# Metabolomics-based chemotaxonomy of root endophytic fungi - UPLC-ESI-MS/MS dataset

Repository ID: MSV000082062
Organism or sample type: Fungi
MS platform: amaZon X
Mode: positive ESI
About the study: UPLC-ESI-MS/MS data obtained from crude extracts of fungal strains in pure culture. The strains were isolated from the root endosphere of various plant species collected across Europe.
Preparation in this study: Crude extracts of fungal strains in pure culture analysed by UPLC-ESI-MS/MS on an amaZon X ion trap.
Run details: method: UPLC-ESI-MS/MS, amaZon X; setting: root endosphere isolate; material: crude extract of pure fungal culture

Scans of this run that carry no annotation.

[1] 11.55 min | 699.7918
196.0612, 6 | 210.0348, 12 | 214.0067, 5 | 228.0723, 2 | 441.0652, 3 | 654.3266, 100 | 655.2853, 35 | 656.2679, 6

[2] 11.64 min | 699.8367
196.0954, 3 | 210.0849, 10 | 213.9812, 3 | 441.0233, 2 | 527.1503, 2 | 541.1866, 4 | 626.2117, 2 | 653.6329, 2 | 654.3095, 100 | 655.3143, 34
656.3335, 7 | 680.5298, 5 | 681.2883, 3 | 681.6555, 2 | 682.6614, 3

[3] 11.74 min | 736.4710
210.0384, 4 | 296.2500, 6 | 308.9017, 3 | 331.8621, 3 | 383.1069, 2 | 394.0012, 5 | 422.0816, 7 | 437.9147, 4 | 438.0839, 2 | 438.8865, 2
440.0306, 2 | 440.9590, 6 | 456.0473, 7 | 456.2880, 3 | 480.1454, 3 | 509.3095, 3 | 572.2953, 3 | 579.2771, 2 | 652.4854, 2 | 654.3165, 100
655.2948, 43 | 656.2866, 4 | 662.4348, 3 | 673.2308, 3 | 682.4828, 2 | 700.5190, 5 | 701.6772, 3 | 716.3573, 8 | 716.6247, 7 | 717.4229, 11
717.6131, 3 | 718.6120, 20 | 719.4352, 10 | 719.6700, 3 | 734.4958, 6 | 734.6730, 4

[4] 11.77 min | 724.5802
277.0586, 4 | 296.9673, 6 | 313.1500, 18 | 391.9179, 6 | 393.0087, 7 | 393.9877, 5 | 394.9232, 5 | 398.2942, 3 | 399.0873, 4 | 408.1030, 5
447.9813, 14 | 466.2406, 4 | 468.1228, 4 | 535.2783, 14 | 536.2109, 5 | 553.2264, 100 | 554.2748, 34 | 555.2740, 21 | 581.3518, 18 | 582.3491, 9
583.3680, 12 | 609.4127, 11 | 637.4069, 12 | 641.3290, 5 | 652.4222, 5 | 680.4810, 6 | 687.6359, 5 | 696.3323, 7 | 697.4179, 6 | 704.5782, 20
705.3428, 3 | 705.6906, 7 | 706.2811, 5 | 706.5535, 10 | 707.4941, 9 | 722.4327, 6

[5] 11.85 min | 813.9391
227.0373, 2 | 325.0682, 3 | 351.1340, 2 | 395.1133, 32 | 396.1124, 9 | 413.0858, 56 | 414.0880, 9 | 423.1079, 48 | 424.1209, 10 | 483.1506, 2
511.1161, 3 | 511.2694, 2 | 537.2601, 3 | 591.3107, 8 | 592.3883, 3 | 599.3513, 100 | 600.3103, 32 | 601.3192, 8 | 609.3538, 81 | 610.3857, 26
611.3137, 5 | 725.4948, 4 | 809.5371, 2

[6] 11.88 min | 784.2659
369.1118, 7 | 376.9766, 4 | 437.0832, 13 | 452.1183, 5 | 502.2132, 4 | 504.1043, 4 | 529.2960, 5 | 563.2256, 4 | 597.2380, 13 | 598.4323, 6
599.2346, 4 | 601.3544, 6 | 605.3276, 5 | 606.2894, 5 | 621.5519, 5 | 623.3464, 11 | 679.4693, 5 | 700.2047, 8 | 701.3755, 4 | 722.4240, 6
723.5640, 7 | 724.3845, 5 | 738.3778, 7 | 749.5536, 4 | 750.2406, 4 | 751.4996, 7 | 752.4529, 100 | 753.4510, 40 | 754.2762, 5 | 764.6050, 8
765.4588, 9 | 766.4192, 10 | 767.6395, 7 | 768.6461, 4 | 781.9371, 5 | 782.5084, 4

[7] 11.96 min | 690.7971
209.9578, 2 | 217.9630, 7 | 219.0084, 2 | 232.0508, 9 | 236.0095, 3 | 249.9505, 2 | 308.2548, 3 | 326.3475, 10 | 335.9794, 48 | 336.9954, 10
350.0146, 71 | 351.0269, 17 | 353.8979, 3 | 367.9818, 9 | 369.0116, 3 | 394.1583, 3 | 395.0335, 3 | 463.1163, 25 | 464.0128, 7 | 477.0886, 17
478.1374, 2 | 481.0668, 3 | 563.2075, 100 | 564.1608, 20 | 564.3041, 3 | 565.2417, 4 | 577.1802, 41 | 578.2069, 14 | 579.2120, 2 | 646.2775, 3
658.4437, 3 | 659.3333, 2

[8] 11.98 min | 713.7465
210.0519, 18 | 228.0526, 3 | 441.0336, 5 | 455.0844, 3 | 459.0443, 3 | 541.1642, 3 | 555.2488, 2 | 640.3569, 3 | 668.3528, 100 | 669.2753, 29
670.2625, 7

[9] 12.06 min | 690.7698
218.0212, 7 | 232.0111, 11 | 236.0409, 3 | 249.9893, 4 | 335.9998, 44 | 337.0233, 10 | 350.0199, 100 | 351.0241, 18 | 352.0135, 3 | 353.9689, 5
368.0209, 16 | 463.1038, 25 | 464.1013, 10 | 465.0012, 2 | 477.1025, 13 | 481.0631, 3 | 563.2321, 99 | 564.2213, 28 | 565.3040, 5 | 577.2208, 69
578.2296, 15 | 579.2040, 2

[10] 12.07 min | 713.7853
196.0648, 2 | 210.0256, 17 | 211.0471, 3 | 214.0136, 2 | 228.0187, 6 | 441.0715, 2 | 458.9997, 2 | 541.1960, 3 | 640.3225, 2 | 668.3580, 100
669.2908, 32 | 670.3328, 6

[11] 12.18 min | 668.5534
210.0302, 4 | 333.9185, 3 | 334.9835, 2 | 390.0179, 4 | 392.0130, 3 | 399.0735, 3 | 450.1367, 2 | 535.2074, 5 | 551.3772, 4 | 552.3730, 3
553.2820, 100 | 554.2504, 37 | 555.2709, 35 | 556.2650, 14 | 638.3597, 3 | 648.3587, 2

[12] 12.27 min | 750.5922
346.8971, 2 | 470.2052, 5 | 471.1816, 3 | 480.1365, 2 | 481.2101, 2 | 488.2065, 4 | 538.3649, 2 | 604.2412, 2 | 640.1229, 3 | 668.3376, 100
669.3283, 38 | 670.3207, 3 | 671.5679, 2 | 691.4871, 3 | 709.3066, 26 | 710.3295, 11 | 730.3834, 2 | 731.4402, 4 | 732.4048, 4 | 733.6391, 5

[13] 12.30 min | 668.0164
209.9954, 5 | 262.0395, 2 | 276.9293, 2 | 291.9503, 3 | 334.0886, 2 | 334.8806, 2 | 372.0670, 2 | 382.0002, 3 | 389.9612, 6 | 392.0036, 4
433.0639, 2 | 450.1125, 3 | 465.1863, 4 | 467.2006, 3 | 497.0811, 2 | 535.1615, 4 | 544.6157, 2 | 545.3213, 2 | 551.3251, 5 | 552.3311, 3
553.2522, 100 | 554.2592, 30 | 555.3060, 25 | 556.2777, 6 | 621.3062, 2 | 636.3788, 4 | 638.3257, 4 | 648.5275, 5 | 649.3220, 2 | 649.6270, 4
650.5310, 5 | 655.5652, 2

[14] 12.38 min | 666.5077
277.0303, 6 | 285.1158, 5 | 372.0127, 5 | 387.0419, 6 | 389.0549, 5 | 390.0439, 6 | 400.0222, 6 | 410.1616, 6 | 465.3092, 5 | 468.2012, 5
482.2868, 5 | 505.2275, 7 | 517.1591, 8 | 536.1628, 8 | 537.0811, 5 | 553.2406, 100 | 553.8727, 5 | 554.3314, 21 | 555.3569, 20 | 585.1420, 5
607.3220, 5 | 608.4231, 6 | 621.4419, 6 | 621.8392, 5 | 625.2549, 6 | 631.3344, 6 | 634.4799, 9 | 636.3239, 5 | 646.4429, 5 | 647.2794, 12
647.4772, 15 | 648.4127, 5 | 648.5983, 5 | 649.3682, 16 | 650.4217, 6 | 664.3203, 6

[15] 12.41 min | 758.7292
333.0683, 17 | 378.0610, 15 | 447.1075, 17 | 460.0537, 16 | 463.2290, 16 | 474.1508, 28 | 479.0839, 52 | 480.2657, 35 | 498.2393, 21 | 511.1688, 21
576.3502, 20 | 582.2819, 20 | 586.4655, 17 | 597.3496, 28 | 642.3856, 17 | 644.3842, 20 | 671.4889, 50 | 672.4371, 46 | 674.3254, 40 | 675.3002, 47
676.4379, 42 | 694.5850, 22 | 697.4677, 14 | 698.4789, 15 | 722.3386, 16 | 723.3748, 15 | 723.5813, 16 | 727.4800, 19 | 738.5727, 100 | 739.3700, 52
739.6168, 37 | 740.6243, 59 | 741.3650, 42 | 741.5752, 28 | 742.4681, 36 | 756.5732, 38

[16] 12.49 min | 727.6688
210.0456, 24 | 211.0218, 4 | 228.0235, 11 | 380.2307, 6 | 417.2316, 2 | 447.1061, 2 | 448.9901, 3 | 455.0841, 4 | 473.0586, 4 | 474.1559, 3
555.2310, 6 | 556.1907, 2 | 583.3594, 3 | 654.2895, 2 | 655.3751, 2 | 681.3845, 2 | 682.3550, 100 | 683.3413, 30 | 684.3201, 2 | 694.3318, 2
707.5303, 6 | 708.4470, 6 | 709.4377, 5 | 710.5510, 4 | 711.5234, 6

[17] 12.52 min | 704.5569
210.0468, 2 | 232.0343, 13 | 249.9952, 5 | 350.0257, 87 | 351.0023, 16 | 352.0369, 3 | 364.0436, 3 | 368.0566, 12 | 421.9943, 3 | 423.0054, 5
424.0035, 2 | 477.1362, 34 | 478.0862, 6 | 479.1075, 2 | 495.1704, 2 | 559.3423, 2 | 563.4224, 2 | 564.4043, 5 | 577.2194, 100 | 578.2628, 32
579.2838, 7 | 591.1648, 2 | 684.5559, 6 | 685.4836, 3 | 686.5466, 8 | 687.5574, 6 | 702.5845, 4

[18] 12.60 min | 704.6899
232.0081, 12 | 232.9751, 3 | 250.0292, 4 | 350.0439, 81 | 351.0322, 17 | 352.0567, 2 | 364.0331, 9 | 368.0066, 10 | 382.0115, 2 | 477.1381, 22
478.0876, 5 | 495.1840, 3 | 577.2374, 100 | 578.1993, 17 | 579.3087, 4 | 591.2728, 9 | 684.4216, 2 | 685.4844, 2 | 686.3817, 2

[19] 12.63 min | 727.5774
210.0353, 19 | 228.0524, 7 | 375.1871, 13 | 376.1603, 7 | 455.1150, 6 | 555.2283, 7 | 556.3025, 3 | 654.3051, 2 | 682.3751, 100 | 683.3143, 35
722.6365, 2

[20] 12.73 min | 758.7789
330.0728, 4 | 427.2136, 6 | 428.3940, 5 | 443.2093, 71 | 444.1882, 31 | 445.2387, 100 | 446.2742, 36 | 447.3046, 9 | 459.2635, 4 | 460.2571, 11
461.2548, 63 | 462.2607, 13 | 463.2213, 6 | 474.1949, 5 | 475.1037, 4 | 543.0853, 4 | 578.3516, 4 | 584.1180, 3 | 596.4901, 3 | 597.2721, 3
619.3345, 4 | 619.5760, 3 | 627.2409, 6 | 628.4514, 5 | 671.6829, 5 | 672.5392, 7 | 675.3370, 7 | 695.4177, 5 | 721.4535, 5 | 725.6143, 5
738.5644, 8 | 739.4450, 16 | 740.5721, 11 | 741.3974, 8 | 742.6284, 4 | 756.6545, 18

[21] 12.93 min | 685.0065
282.1458, 3 | 630.6453, 5 | 648.5536, 8 | 649.6349, 4 | 666.6342, 100 | 667.6348, 47 | 668.6721, 14

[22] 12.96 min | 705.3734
231.9877, 7 | 296.1116, 7 | 349.9773, 13 | 350.9997, 5 | 368.0554, 9 | 375.2235, 5 | 385.2126, 6 | 407.1948, 6 | 408.1169, 11 | 409.2099, 8
411.1038, 5 | 454.0987, 21 | 477.0891, 7 | 509.2743, 6 | 524.3112, 6 | 525.2851, 13 | 526.3804, 8 | 548.4738, 12 | 549.3682, 7 | 562.4376, 27
563.4965, 25 | 564.4361, 17 | 565.3920, 6 | 577.2355, 22 | 578.2870, 14 | 579.3666, 8 | 620.4276, 8 | 639.1471, 6 | 643.4557, 5 | 660.3646, 5
671.5740, 6 | 686.1797, 6 | 686.5858, 100 | 687.5742, 43 | 688.4434, 15 | 703.4504, 8

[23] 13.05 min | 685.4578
282.1504, 3 | 630.5070, 2 | 648.6249, 8 | 649.5743, 4 | 665.5065, 2 | 666.6569, 100 | 667.5928, 46 | 668.6320, 15

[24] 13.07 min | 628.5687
233.0216, 18 | 244.9282, 22 | 254.0217, 22 | 277.0843, 17 | 291.1782, 17 | 296.2393, 50 | 314.3017, 100 | 315.2350, 17 | 324.1157, 19 | 331.0184, 66
331.1910, 29 | 332.0989, 26 | 349.9727, 19 | 382.2407, 26 | 396.2094, 18 | 413.9902, 19 | 440.0531, 20 | 485.1866, 53 | 500.0843, 18 | 511.3256, 18
516.1298, 21 | 527.2098, 24 | 533.3149, 23 | 564.1779, 24 | 567.4385, 42 | 580.0845, 38 | 583.3783, 22 | 592.4905, 100 | 609.5188, 23 | 610.1654, 39
610.5886, 68 | 611.0267, 32 | 611.4398, 34 | 612.2491, 20 | 612.5627, 18 | 618.8344, 21

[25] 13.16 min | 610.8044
283.1049, 11 | 284.1361, 4 | 311.1686, 3 | 314.1146, 100 | 315.1058, 22 | 316.0840, 3 | 591.5741, 6

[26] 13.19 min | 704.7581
232.0418, 12 | 266.8655, 12 | 310.0829, 11 | 350.0128, 51 | 356.1172, 16 | 368.0169, 15 | 377.1039, 21 | 392.0587, 12 | 407.1801, 27 | 408.1726, 22
409.1932, 81 | 410.2364, 29 | 425.0294, 18 | 431.9662, 13 | 447.1229, 11 | 454.1441, 14 | 468.2576, 13 | 482.3355, 19 | 527.4463, 15 | 557.3107, 10
562.4998, 24 | 563.3885, 16 | 564.3112, 13 | 577.2094, 36 | 578.2124, 13 | 579.2142, 15 | 590.1470, 13 | 606.5529, 11 | 629.3278, 14 | 649.4231, 11
667.3592, 11 | 672.5772, 15 | 685.5370, 15 | 686.5427, 100 | 687.5084, 48 | 688.6525, 60

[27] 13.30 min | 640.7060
264.9286, 13 | 274.9905, 10 | 283.1220, 100 | 285.2274, 13 | 290.2093, 9 | 297.1783, 10 | 311.0929, 12 | 312.1876, 8 | 316.0848, 13 | 344.2167, 12
345.3036, 10 | 346.1204, 74 | 369.0227, 9 | 371.0539, 8 | 390.9848, 23 | 427.0845, 13 | 473.0501, 9 | 493.3712, 9 | 494.2094, 10 | 574.2719, 9
582.6239, 15 | 593.2319, 11 | 593.4076, 9 | 596.5853, 13 | 597.4357, 16 | 603.7098, 8 | 607.4225, 27 | 609.3856, 9 | 612.2723, 10 | 621.4896, 28
621.7955, 11 | 622.2219, 11 | 622.5994, 26 | 623.4426, 32 | 624.3574, 9 | 638.6159, 13

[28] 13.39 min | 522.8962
268.1782, 3 | 270.1928, 73 | 271.1764, 3 | 296.1111, 8 | 298.1989, 100 | 299.1941, 16 | 324.1408, 3 | 331.1782, 3 | 367.2723, 4 | 377.0843, 2
382.0844, 4 | 419.9916, 3 | 432.8400, 4 | 461.2733, 2 | 464.1790, 3 | 474.4590, 2 | 478.0848, 2 | 483.0058, 2 | 492.0844, 3 | 493.3033, 3
495.4280, 3 | 503.2922, 8 | 506.4687, 5

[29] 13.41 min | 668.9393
283.1495, 80 | 284.1305, 20 | 311.1548, 100 | 312.1960, 22 | 373.1219, 4 | 386.2627, 2 | 649.5983, 2 | 663.6529, 4 | 664.3942, 6 | 664.9213, 3

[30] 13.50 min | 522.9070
161.8327, 3 | 183.1779, 5 | 242.1135, 3 | 268.0530, 5 | 269.1159, 5 | 270.1690, 75 | 271.2011, 29 | 294.0841, 7 | 296.1683, 33 | 296.9905, 3
298.2293, 100 | 299.1544, 22 | 300.2515, 4 | 310.1466, 12 | 316.9268, 3 | 324.1898, 13 | 463.0850, 3 | 475.2733, 5 | 476.2108, 5 | 479.1100, 5
480.9279, 3 | 485.1786, 9 | 504.3030, 4 | 504.9904, 7 | 506.2009, 18

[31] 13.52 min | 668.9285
249.8342, 7 | 264.9912, 5 | 282.8477, 10 | 283.1498, 78 | 284.1304, 13 | 308.9940, 6 | 311.1534, 100 | 312.1796, 20 | 329.0850, 4 | 373.0779, 6
374.1566, 5 | 384.0534, 6 | 389.0819, 12 | 393.0531, 5 | 412.0444, 9 | 414.1467, 5 | 425.2100, 7 | 427.2408, 5 | 517.2126, 5 | 551.3796, 6
557.0219, 7 | 558.1467, 5 | 567.3722, 5 | 585.2366, 20 | 590.3655, 5 | 607.3557, 6 | 609.3345, 6 | 622.2494, 7 | 623.1463, 7 | 624.3785, 7
649.0526, 7 | 649.6696, 5 | 650.5112, 6 | 651.3937, 20 | 652.3124, 5 | 652.4888, 8

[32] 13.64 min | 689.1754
234.8694, 9 | 263.9282, 9 | 294.0305, 45 | 295.0811, 16 | 391.2245, 28 | 392.0905, 18 | 415.1335, 9 | 425.0120, 10 | 463.0509, 15 | 507.1088, 29
507.3075, 11 | 508.1514, 22 | 509.3736, 30 | 516.2841, 9 | 545.3740, 20 | 546.3228, 17 | 548.3644, 95 | 549.3386, 59 | 562.3972, 8 | 563.3829, 100
564.3655, 38 | 565.4295, 8 | 577.2576, 14 | 587.4207, 15 | 605.2874, 10 | 607.2787, 25 | 621.0533, 12 | 629.5173, 13 | 669.4323, 20 | 669.6392, 10
670.5034, 16 | 670.6992, 19 | 671.5042, 10 | 672.5566, 12 | 673.3407, 11 | 687.4698, 25

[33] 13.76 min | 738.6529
236.0311, 16 | 237.0231, 3 | 438.1350, 2 | 456.1914, 100 | 457.2019, 31 | 458.1806, 4 | 474.2310, 51 | 475.2170, 11 | 480.2060, 2 | 482.1950, 48
483.2322, 19 | 484.2418, 2 | 500.2968, 13 | 501.2387, 3 | 720.3669, 3 | 736.5823, 3

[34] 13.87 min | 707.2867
268.8728, 8 | 281.0847, 6 | 284.2420, 8 | 312.1470, 5 | 375.0240, 5 | 392.9279, 10 | 393.2463, 8 | 394.9906, 6 | 457.1991, 5 | 521.0960, 6
545.3002, 8 | 566.3342, 6 | 578.2173, 5 | 581.2094, 6 | 587.3669, 14 | 589.4302, 6 | 605.9282, 6 | 607.1545, 15 | 607.3993, 13 | 623.2272, 12
625.3467, 15 | 626.3369, 100 | 627.3386, 31 | 634.2601, 16 | 659.3663, 5 | 662.6489, 7 | 663.3699, 73 | 675.4599, 5 | 687.5539, 13 | 687.6979, 5
688.5551, 7 | 689.3619, 6 | 690.4280, 5 | 690.7366, 14 | 693.2430, 8 | 705.4591, 65

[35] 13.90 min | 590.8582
185.9282, 5 | 270.0215, 5 | 279.0840, 6 | 282.2070, 8 | 294.1763, 41 | 296.2033, 14 | 310.1158, 6 | 312.1710, 100 | 313.1453, 22 | 316.0840, 7
320.2404, 6 | 325.0218, 14 | 326.8990, 5 | 334.8664, 5 | 338.1882, 39 | 339.2133, 10 | 340.3656, 7 | 392.9281, 5 | 403.8968, 6 | 436.1161, 7
436.3061, 7 | 439.1428, 5 | 505.3978, 6 | 509.1835, 9 | 527.1880, 7 | 532.4591, 8 | 546.2950, 17 | 555.2721, 13 | 571.3655, 14 | 572.4484, 83
573.1792, 10 | 573.4018, 26 | 573.5507, 23 | 574.2131, 9 | 574.5683, 33 | 589.2711, 25

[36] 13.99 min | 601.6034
242.9289, 3 | 265.1630, 5 | 282.0953, 4 | 300.0888, 5 | 306.1411, 3 | 318.0426, 2 | 342.1735, 2 | 345.0531, 2 | 415.1471, 2 | 443.2405, 4
475.3656, 4 | 510.0529, 3 | 521.6011, 2 | 546.4404, 2 | 557.1514, 5 | 559.2162, 4 | 564.4503, 20 | 565.2544, 5 | 582.4639, 100 | 583.0610, 2
583.4534, 36 | 584.3040, 9 | 584.4442, 2 | 585.4268, 5

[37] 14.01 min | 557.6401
260.7398, 4 | 263.1138, 4 | 284.1545, 4 | 289.8654, 5 | 302.9272, 3 | 304.9906, 12 | 442.2101, 8 | 446.0849, 7 | 450.0222, 13 | 459.1470, 16
513.2462, 15 | 527.2721, 7 | 530.5837, 6 | 538.0896, 2 | 538.4061, 100 | 538.6027, 47 | 539.0876, 19 | 539.3901, 50 | 540.1018, 24 | 540.3141, 6

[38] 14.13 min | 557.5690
271.1748, 5 | 277.9272, 5 | 280.9907, 8 | 318.9910, 12 | 341.1195, 4 | 352.9905, 4 | 428.3023, 4 | 438.2719, 9 | 448.0829, 3 | 460.1792, 3
503.3346, 7 | 516.3353, 7 | 538.4717, 100 | 539.3737, 71 | 540.3640, 4

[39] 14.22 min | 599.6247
282.1200, 19 | 286.9903, 6 | 296.1466, 7 | 301.1470, 17 | 303.8659, 9 | 311.0887, 8 | 312.1152, 7 | 313.9908, 10 | 317.0532, 9 | 346.0531, 9
371.1453, 6 | 372.0217, 9 | 374.0220, 6 | 394.1150, 6 | 458.2403, 6 | 469.5219, 7 | 472.2720, 12 | 473.2405, 7 | 484.1467, 11 | 517.2090, 8
518.1911, 43 | 528.2616, 12 | 531.2723, 6 | 534.5670, 8 | 535.1164, 20 | 564.3295, 19 | 568.4902, 7 | 569.3518, 8 | 572.1786, 8 | 579.9291, 6
581.0219, 6 | 581.2605, 37 | 581.6561, 11 | 582.4545, 100 | 582.6824, 9 | 583.4894, 65

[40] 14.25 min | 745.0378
217.1158, 6 | 307.0215, 6 | 433.0524, 27 | 434.0700, 12 | 447.0685, 8 | 461.0929, 8 | 463.1761, 17 | 466.1497, 5 | 489.2359, 8 | 503.1702, 7
509.1259, 5 | 543.2916, 7 | 545.4008, 5 | 557.3236, 6 | 604.4602, 7 | 607.2540, 9 | 615.4217, 6 | 626.4284, 10 | 659.3428, 7 | 660.3856, 6
661.1240, 7 | 661.3911, 5 | 663.3605, 60 | 664.4052, 100 | 665.3895, 28 | 678.3347, 6 | 698.3493, 6 | 699.5244, 7 | 711.3034, 6 | 725.6213, 8
726.5670, 8 | 727.3991, 17 | 728.5641, 22 | 730.1159, 10 | 742.5729, 7 | 743.4879, 57
